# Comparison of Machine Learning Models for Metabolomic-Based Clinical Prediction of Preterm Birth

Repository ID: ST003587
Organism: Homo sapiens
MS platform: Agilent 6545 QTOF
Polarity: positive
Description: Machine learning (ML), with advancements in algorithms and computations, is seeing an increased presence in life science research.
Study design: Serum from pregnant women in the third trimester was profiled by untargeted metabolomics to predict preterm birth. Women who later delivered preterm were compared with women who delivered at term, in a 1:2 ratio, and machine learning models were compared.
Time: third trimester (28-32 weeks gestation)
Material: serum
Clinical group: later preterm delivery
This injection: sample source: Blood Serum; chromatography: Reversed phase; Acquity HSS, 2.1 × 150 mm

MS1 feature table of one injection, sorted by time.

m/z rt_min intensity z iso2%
154.966 0.08 3.1e2 - -
108.958 0.16 2.9e2 - -
136.952 0.19 3.9e2 - -
154.966 0.19 3.3e2 - -
67.996 0.21 2.8e2 - -
98.984 0.23 3.6e2 - -
136.952 0.25 2.9e2 - -
86.517 0.28 3.1e2 - -
105.955 0.28 3.1e2 - -
63.003 0.29 3.4e2 - -
70.513 0.29 2.7e2 - -
220.934 0.29 2.3e2 - -
154.966 0.31 3.8e2 - -
82.015 0.31 3.0e2 - -
63.003 0.35 2.6e2 - -
137.970 0.37 2.9e2 - -
125.962 0.42 2.9e2 - -
219.898 0.42 4.1e2 - -
63.003 0.42 3.2e2 - -
136.952 0.42 3.1e2 - -
86.517 0.43 3.0e2 - -
137.970 0.45 3.2e2 - -
152.947 0.52 2.7e2 - -
107.966 0.53 3.6e2 - -
123.092 0.53 3.4e2 - -
63.003 0.56 3.0e2 - -
219.898 0.56 3.9e2 - -
82.014 0.57 3.4e2 - -
152.947 0.57 2.8e2 - -
91.007 0.57 4.0e2 - -
188.919 0.60 2.6e2 - -
137.970 0.61 3.4e2 - -
63.003 0.62 4.0e2 - -
56.964 0.63 4.8e2 - -
98.984 0.63 3.7e2 - -
69.495 0.66 2.8e2 - -
70.513 0.71 3.4e2 - -
136.952 0.71 3.3e2 - -
117.959 0.71 2.8e2 - -
219.898 0.74 2.8e2 - -
154.967 0.74 2.7e2 - -
87.993 0.74 6.9e2 - -
106.004 0.74 4.0e2 - -
88.991 0.75 7.1e2 - -
107.001 0.75 6.1e2 - -
68.982 0.75 4.8e2 - -
177.006 0.75 4.2e2 - -
86.517 0.75 4.1e2 - -
103.983 0.75 3.4e2 - -
58.997 0.76 5.6e2 - -
74.531 0.76 4.3e2 - -
110.008 0.76 9.9e2 - -
74.032 0.76 5.2e2 - -
128.019 0.76 4.4e2 - -
156.592 0.76 3.2e2 - -
116.071 0.77 6.8e2 - -
133.097 0.77 8.1e2 - -
295.149 0.77 5.8e2 - -
161.128 0.78 6.7e2 - -
156.077 0.78 8.0e2 - -
152.947 0.78 4.1e2 - -
220.934 0.79 1.1e3 - -
356.908 0.79 4.6e2 - -
243.941 0.79 4.6e2 - -
175.144 0.79 4.3e2 - -
156.042 0.79 4.0e2 - -
304.894 0.79 3.7e2 - -
310.186 0.79 3.6e2 - -
169.095 0.80 9.1e2 - -
424.895 0.80 3.9e2 - -
355.057 0.81 5.2e2 - -
259.064 0.81 3.8e2 - -
540.887 0.81 3.4e2 - -
327.051 0.82 1.1e3 - -
177.061 0.82 7.0e2 - -
287.070 0.82 6.3e2 - -
212.040 0.82 4.9e2 - -
880.817 0.82 3.9e2 - -
228.956 0.82 7.7e2 - -
235.057 0.82 4.4e2 - -
214.056 0.82 2.5e2 - -
608.872 0.83 4.9e2 - -
668.868 0.83 1.1e3 - -
940.815 0.83 5.7e2 - -
744.845 0.83 4.9e2 - -
812.831 0.83 4.7e2 - -
736.855 0.84 1.1e3 - -
804.841 0.84 9.5e2 - -
106.951 0.84 6.1e2 - -
718.835 0.84 5.2e2 - -
710.848 0.84 4.0e2 - -
778.836 0.84 3.8e2 - -
514.873 0.84 6.9e2 - -
872.829 0.84 6.3e2 - -
600.880 0.84 6.3e2 - -
676.858 0.84 6.2e2 - -
786.821 0.84 5.5e2 - -
364.053 0.85 8.8e2 - -
310.912 0.85 8.5e2 - -
582.860 0.85 7.2e2 - -
650.848 0.85 6.3e2 - -
244.924 0.85 3.6e2 - -
552.040 0.86 1.1e3 - -
673.167 0.86 8.2e2 - -
620.027 0.86 6.9e2 - -
828.807 0.86 6.1e2 - -
760.819 0.87 8.5e2 - -
422.881 0.87 1.1e3 - -
284.909 0.87 7.6e2 - -
134.018 0.88 1.1e3 - -
232.896 0.88 1.0e3 - -
164.029 0.88 8.3e2 - -
198.974 0.88 5.2e2 - -
350.083 0.88 4.7e2 - -
225.034 0.88 9.7e2 - -
137.070 0.88 5.0e2 - -
82.944 0.89 6.6e2 - -
96.922 0.89 6.4e2 - -
494.842 0.89 5.6e2 - -
374.733 0.89 5.5e2 - -
432.692 0.90 3.9e2 - -
193.154 0.90 1.1e3 - -
150.112 0.90 4.7e2 - -
370.740 0.90 3.0e2 - -
254.823 0.91 1.2e3 - -
314.778 0.91 8.1e2 - -
372.736 0.91 5.9e2 - -
371.168 0.91 3.8e2 - -
219.027 0.92 1.0e3 - -
198.862 0.92 9.0e2 - -
196.865 0.92 9.0e2 - -
231.145 0.92 8.2e2 - -
258.817 0.92 7.4e2 - -
140.904 0.92 3.6e2 - -
496.838 0.92 3.1e2 - -
279.190 0.92 3.0e2 - -
318.969 0.92 1.1e3 - -
396.008 0.92 8.8e2 - -
152.022 0.92 8.5e2 - -
249.107 0.92 7.2e2 - -
378.924 0.92 6.3e2 - -
129.102 0.92 3.4e2 - -
397.170 0.92 3.3e2 - -
60.055 0.92 2.8e2 - -
249.156 0.93 6.9e2 - -
253.127 0.93 3.7e2 - -
200.859 0.93 3.0e2 - -
261.012 0.93 1.2e3 - -
160.035 0.93 1.2e3 - -
328.128 0.93 6.8e2 - -
320.966 0.93 6.4e2 - -
316.110 0.94 7.6e2 - -
231.043 0.94 7.0e2 - -
398.005 0.94 6.5e2 - -
376.927 0.94 6.0e2 - -
455.963 0.94 4.8e2 - -
60.080 0.94 2.9e2 - -
169.058 0.94 1.0e3 - -
182.058 0.94 6.0e2 - -
393.150 0.94 3.2e2 - -
219.170 0.95 4.4e2 - -
389.179 0.95 4.3e2 - -
257.160 0.95 4.7e2 - -
275.171 0.95 3.4e2 - -
216.975 0.95 2.8e2 - -
100.112 0.96 8.5e2 - -
171.077 0.96 3.6e2 - -
159.063 0.97 5.6e2 - -
263.009 0.97 4.2e2 - -
229.119 0.97 1.1e3 - -
126.055 0.97 8.0e2 - -
90.055 0.97 5.6e2 - -
217.072 0.97 3.9e2 - -
176.128 0.98 6.2e2 - -
365.299 0.98 4.0e2 - -
245.075 0.98 3.8e2 - -
332.167 0.98 3.1e2 - -
142.047 0.98 1.0e3 - -
306.152 0.98 7.7e2 - -
215.140 0.98 5.6e2 - -
234.169 0.98 5.2e2 - -
446.176 0.98 4.3e2 - -
188.128 0.99 1.1e3 - -
134.118 0.99 1.1e3 - -
217.119 0.99 7.7e2 - -
282.119 0.99 7.7e2 - -
143.117 0.99 7.6e2 - -
152.069 0.99 7.5e2 - -
217.154 0.99 7.5e2 - -
176.102 0.99 6.5e2 - -
240.084 0.99 5.3e2 - -
178.087 0.99 4.9e2 - -
93.055 0.99 4.4e2 - -
146.092 0.99 1.0e3 - -
172.096 0.99 1.0e3 - -
191.053 0.99 8.6e2 - -
156.138 0.99 8.4e2 - -
157.097 0.99 7.0e2 - -
218.174 0.99 6.1e2 - -
104.071 0.99 5.4e2 - -
208.094 0.99 5.2e2 - -
205.068 0.99 4.4e2 - -
154.085 0.99 4.4e2 - -
249.095 0.99 4.2e2 - -
210.074 0.99 3.7e2 - -
238.079 0.99 3.4e2 - -
270.958 0.99 3.1e2 - -
230.063 0.99 3.1e2 - -
185.098 0.99 3.1e2 - -
219.084 1.00 7.7e2 - -
98.097 1.00 5.5e2 - -
172.133 1.00 4.5e2 - -
289.105 1.00 3.6e2 - -
299.146 1.00 3.4e2 - -
159.076 1.00 3.3e2 - -
232.118 1.00 2.8e2 - -
155.082 1.00 2.6e2 - -
284.169 1.00 1.1e3 - -
128.070 1.00 9.7e2 - -
204.159 1.00 5.3e2 - -
247.078 1.00 4.7e2 - -
148.060 1.00 4.6e2 - -
168.077 1.00 3.9e2 - -
126.065 1.00 3.7e2 - -
129.066 1.01 6.0e2 - -
187.109 1.01 5.6e2 - -
242.113 1.01 3.0e2 - -
943.987 1.01 2.7e2 - -
194.556 1.02 7.6e2 - -
278.123 1.02 4.0e2 - -
204.123 1.02 3.5e2 - -
190.107 1.02 8.3e2 - -
142.086 1.02 4.1e2 - -
248.081 1.02 3.3e2 - -
162.076 1.02 3.0e2 - -
188.092 1.03 8.4e2 - -
216.121 1.03 2.8e2 - -
216.159 1.04 4.0e2 - -
158.092 1.04 4.7e2 - -
194.118 1.04 3.2e2 - -
224.090 1.04 2.9e2 - -
241.155 1.05 3.0e2 - -
184.057 1.06 3.0e2 - -
136.061 1.07 3.0e2 - -
173.041 1.08 2.9e2 - -
219.103 1.08 3.4e2 - -
102.055 1.09 3.8e2 - -
172.041 1.09 5.2e2 - -
182.951 1.10 8.2e2 - -
100.076 1.10 4.6e2 - -
226.934 1.10 3.8e2 - -
224.936 1.10 5.9e2 - -
98.984 1.10 5.6e2 - -
166.978 1.10 5.0e2 - -
133.032 1.11 1.1e3 - -
184.949 1.11 4.3e2 - -
220.118 1.11 3.4e2 - -
149.046 1.11 9.9e2 - -
114.025 1.11 9.0e2 - -
108.913 1.11 4.8e2 - -
133.926 1.11 3.9e2 - -
151.061 1.11 3.0e2 - -
131.929 1.12 1.1e3 - -
90.091 1.12 5.2e2 - -
123.055 1.12 2.8e2 - -
104.039 1.13 1.0e3 - -
81.010 1.13 7.2e2 - -
120.014 1.13 4.6e2 - -
172.955 1.13 2.6e2 - -
85.498 1.13 8.7e2 - -
73.084 1.13 3.4e2 - -
188.000 1.14 1.0e3 - -
161.029 1.14 3.6e2 - -
215.070 1.15 8.9e2 - -
146.974 1.15 7.1e2 - -
286.044 1.15 6.2e2 - -
87.019 1.15 4.2e2 - -
178.010 1.15 4.0e2 - -
111.968 1.15 3.5e2 - -
113.030 1.15 7.3e2 - -
112.991 1.15 7.0e2 - -
94.018 1.15 6.7e2 - -
137.019 1.15 6.5e2 - -
169.989 1.15 2.4e2 - -
136.048 1.16 7.4e2 - -
115.018 1.16 2.7e2 - -
141.072 1.16 2.8e2 - -
193.997 1.17 9.5e2 - -
74.975 1.17 3.1e2 - -
191.972 1.18 8.3e2 - -
97.007 1.18 4.4e2 - -
289.020 1.18 3.7e2 - -
158.963 1.19 8.5e2 - -
198.989 1.19 3.6e2 - -
199.118 1.19 9.1e2 - -
135.945 1.19 4.7e2 - -
130.966 1.19 4.6e2 - -
99.003 1.19 4.2e2 - -
91.504 1.19 3.8e2 - -
943.988 1.19 3.5e2 - -
146.093 1.19 3.1e2 - -
56.964 1.19 3.0e2 - -
182.984 1.19 2.6e2 - -
219.084 1.20 9.7e2 - -
186.074 1.20 8.5e2 - -
313.080 1.20 8.1e2 - -
196.042 1.20 5.5e2 - -
235.998 1.20 3.6e2 - -
299.029 1.21 1.1e3 - -
247.078 1.21 1.0e3 - -
111.019 1.21 5.9e2 - -
176.550 1.21 4.4e2 - -
315.002 1.21 4.1e2 - -
391.076 1.21 3.7e2 - -
234.169 1.21 3.2e2 - -
207.044 1.21 3.1e2 - -
203.138 1.21 1.1e3 - -
148.097 1.21 9.3e2 - -
209.089 1.21 8.3e2 - -
124.508 1.21 7.8e2 - -
184.095 1.21 7.8e2 - -
172.040 1.21 7.7e2 - -
260.044 1.21 5.0e2 - -
170.117 1.21 4.8e2 - -
287.650 1.21 4.2e2 - -
113.000 1.21 4.0e2 - -
267.058 1.21 3.7e2 - -
302.120 1.22 1.1e3 - -
104.053 1.22 1.1e3 - -
200.164 1.22 1.0e3 - -
128.070 1.22 1.0e3 - -
152.032 1.22 9.1e2 - -
176.091 1.22 8.4e2 - -
125.071 1.22 7.3e2 - -
159.064 1.22 6.7e2 - -
233.033 1.22 6.4e2 - -
186.112 1.22 6.4e2 - -
154.084 1.22 5.6e2 - -
312.109 1.22 5.3e2 - -
216.054 1.22 5.0e2 - -
212.128 1.22 5.0e2 - -
326.243 1.22 4.8e2 - -
210.111 1.22 4.8e2 - -
395.302 1.22 4.8e2 - -
299.195 1.22 4.7e2 - -
89.070 1.22 4.5e2 - -
216.123 1.22 4.5e2 - -
110.059 1.22 4.5e2 - -
297.013 1.22 4.1e2 - -
226.108 1.22 3.7e2 - -
227.139 1.22 3.6e2 - -
147.076 1.22 3.6e2 - -
389.062 1.22 3.2e2 - -
218.174 1.23 1.1e3 - -
160.107 1.23 1.1e3 - -
328.222 1.23 9.6e2 - -
204.063 1.23 8.0e2 - -
246.206 1.23 8.0e2 - -
84.044 1.23 7.5e2 - -
152.069 1.23 7.4e2 - -
100.075 1.23 7.1e2 - -
184.058 1.23 6.9e2 - -
153.040 1.23 6.6e2 - -
196.096 1.23 6.4e2 - -
149.080 1.23 6.0e2 - -
153.014 1.23 5.8e2 - -
260.112 1.23 5.6e2 - -
258.133 1.23 5.5e2 - -
307.186 1.23 5.5e2 - -
318.079 1.23 5.5e2 - -
226.068 1.23 5.3e2 - -
226.045 1.23 5.3e2 - -
224.127 1.23 5.3e2 - -
114.531 1.23 5.0e2 - -
287.195 1.23 4.9e2 - -
200.128 1.23 4.8e2 - -
242.101 1.23 4.8e2 - -
138.091 1.23 4.7e2 - -
343.171 1.23 4.7e2 - -
228.123 1.23 4.7e2 - -
175.118 1.23 4.5e2 - -
172.169 1.23 4.4e2 - -
269.112 1.23 4.4e2 - -
185.165 1.23 4.3e2 - -
172.096 1.23 4.3e2 - -
298.175 1.23 4.1e2 - -
232.118 1.23 4.1e2 - -
190.143 1.23 4.1e2 - -
204.159 1.23 4.0e2 - -
311.195 1.23 4.0e2 - -
214.002 1.23 3.9e2 - -
139.075 1.23 3.8e2 - -
318.118 1.23 3.6e2 - -
322.186 1.23 3.6e2 - -
164.107 1.23 3.5e2 - -
162.017 1.23 3.4e2 - -
269.087 1.23 3.4e2 - -
200.093 1.23 3.4e2 - -
252.987 1.23 3.3e2 - -
288.104 1.23 2.6e2 - -
